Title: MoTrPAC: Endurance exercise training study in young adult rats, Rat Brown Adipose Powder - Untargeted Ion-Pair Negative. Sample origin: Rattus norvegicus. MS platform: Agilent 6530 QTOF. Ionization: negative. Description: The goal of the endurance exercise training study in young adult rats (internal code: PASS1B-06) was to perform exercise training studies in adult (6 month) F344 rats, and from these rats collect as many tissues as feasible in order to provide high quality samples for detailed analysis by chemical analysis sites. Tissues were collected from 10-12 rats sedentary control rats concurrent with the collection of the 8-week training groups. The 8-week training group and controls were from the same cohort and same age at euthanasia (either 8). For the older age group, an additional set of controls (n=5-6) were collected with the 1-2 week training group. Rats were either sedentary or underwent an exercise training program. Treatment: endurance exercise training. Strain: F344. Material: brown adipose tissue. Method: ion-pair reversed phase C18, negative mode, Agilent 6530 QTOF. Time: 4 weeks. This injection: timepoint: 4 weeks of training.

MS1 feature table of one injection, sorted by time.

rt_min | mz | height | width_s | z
2.19 | 310.123 | 3.2e3 | 9 | -
2.19 | 405.105 | 3.2e3 | 8 | -
2.19 | 417.063 | 3.0e3 | 7 | -
2.19 | 689.282 | 2.8e3 | 4 | -
2.19 | 536.205 | 2.6e3 | 7 | -
2.19 | 436.080 | 2.2e3 | 11 | -
2.21 | 354.082 | 1.2e4 | 10 | 1
2.21 | 562.205 | 5.8e3 | 7 | 1
2.21 | 530.186 | 4.3e3 | 8 | -
2.21 | 386.107 | 4.0e3 | 13 | -
2.21 | 436.242 | 4.0e3 | 7 | -
2.21 | 501.143 | 3.6e3 | 8 | -
2.21 | 568.225 | 3.5e3 | 6 | -
2.21 | 519.117 | 3.4e3 | 9 | -
2.21 | 639.298 | 3.4e3 | 4 | -
2.21 | 427.103 | 3.3e3 | 9 | -
2.21 | 498.175 | 3.2e3 | 5 | -
2.21 | 633.279 | 2.7e3 | 5 | -
2.21 | 448.194 | 2.7e3 | 5 | -
2.21 | 473.063 | 2.5e3 | 8 | -
2.21 | 298.021 | 2.4e3 | 12 | -
2.21 | 683.260 | 2.3e3 | 6 | -
2.21 | 475.155 | 2.3e3 | 6 | -
2.23 | 283.164 | 1.0e4 | 7 | -
2.23 | 250.952 | 7.0e3 | 10 | 1
2.23 | 480.203 | 6.3e3 | 6 | 1
2.23 | 457.181 | 5.5e3 | 7 | 1
2.23 | 469.136 | 4.8e3 | 7 | -
2.23 | 451.163 | 4.6e3 | 8 | 1
2.23 | 518.246 | 3.6e3 | 5 | -
2.23 | 533.166 | 3.6e3 | 11 | -
2.23 | 551.137 | 3.4e3 | 10 | -
2.23 | 400.059 | 3.0e3 | 8 | -
2.23 | 478.118 | 2.9e3 | 5 | -
2.23 | 557.147 | 2.8e3 | 5 | -
2.23 | 604.238 | 2.3e3 | 5 | -
2.24 | 380.090 | 5.3e3 | 13 | -
2.24 | 108.021 | 4.3e3 | 12 | -
2.24 | 480.065 | 3.0e3 | 11 | -
2.24 | 573.133 | 2.4e3 | 7 | -
2.24 | 303.059 | 2.4e3 | 10 | -
2.24 | 633.137 | 2.3e3 | 11 | -
2.26 | 236.004 | 6.4e3 | 14 | -
2.26 | 462.093 | 4.0e3 | 14 | -
2.26 | 290.944 | 3.6e3 | 15 | -
2.26 | 502.051 | 2.4e3 | 14 | -
2.28 | 326.988 | 5.5e3 | 17 | -
2.28 | 398.062 | 5.3e3 | 14 | -
2.28 | 309.016 | 4.1e3 | 14 | -
2.28 | 424.139 | 4.0e3 | 8 | -
2.28 | 413.001 | 3.9e3 | 5 | -
2.28 | 348.971 | 3.3e3 | 16 | -
2.28 | 583.145 | 2.9e3 | 10 | -
2.28 | 233.029 | 2.7e3 | 12 | -
2.29 | 484.073 | 2.6e3 | 12 | -
2.29 | 512.077 | 2.3e3 | 7 | -
2.31 | 463.012 | 4.9e3 | 5 | -
2.31 | 546.041 | 4.9e3 | 18 | -
2.31 | 556.973 | 4.0e3 | 6 | -
2.31 | 391.020 | 4.0e3 | 5 | -
2.31 | 528.068 | 3.6e3 | 16 | -
2.31 | 558.969 | 2.4e3 | 4 | -
2.31 | 540.102 | 2.2e3 | 12 | -
2.33 | 395.096 | 5.5e3 | 8 | -
2.33 | 634.062 | 2.4e3 | 10 | -
2.36 | 523.157 | 9.0e3 | 12 | -
2.36 | 470.056 | 6.8e3 | 23 | -
2.36 | 643.174 | 4.0e3 | 11 | -
2.36 | 606.272 | 3.0e3 | 7 | -
2.36 | 705.136 | 2.8e3 | 18 | -
2.36 | 752.217 | 2.7e3 | 7 | -
2.36 | 467.142 | 2.5e3 | 9 | -
2.38 | 447.173 | 1.3e4 | 10 | -
2.38 | 594.230 | 9.7e3 | 10 | 1
2.38 | 530.199 | 9.2e3 | 8 | 1
2.38 | 294.096 | 8.0e3 | 14 | -
2.38 | 541.130 | 7.6e3 | 10 | -
2.38 | 136.108 | 6.7e3 | 9 | -
2.38 | 570.143 | 5.3e3 | 7 | -
2.38 | 118.929 | 5.1e3 | 15 | -
2.38 | 702.293 | 4.6e3 | 7 | -
2.38 | 689.295 | 4.4e3 | 6 | -
2.38 | 694.209 | 4.3e3 | 10 | -
2.38 | 543.127 | 4.2e3 | 10 | -
2.38 | 688.186 | 3.4e3 | 8 | -
2.38 | 310.151 | 3.0e3 | 9 | -
2.38 | 720.267 | 2.7e3 | 7 | -
2.38 | 659.286 | 2.6e3 | 4 | -
2.38 | 505.086 | 2.5e3 | 15 | -
2.38 | 747.210 | 2.5e3 | 6 | -
2.38 | 771.301 | 2.4e3 | 7 | -
2.38 | 429.102 | 2.3e3 | 5 | -
2.38 | 317.102 | 2.3e3 | 9 | -
2.38 | 605.283 | 2.2e3 | 5 | -
2.38 | 528.200 | 2.2e3 | 6 | -
2.39 | 114.934 | 1.0e4 | 15 | -
2.39 | 549.216 | 8.0e3 | 7 | 1
2.39 | 665.304 | 7.8e3 | 7 | 1
2.39 | 595.339 | 7.8e3 | 7 | 1
2.39 | 607.292 | 7.6e3 | 6 | -
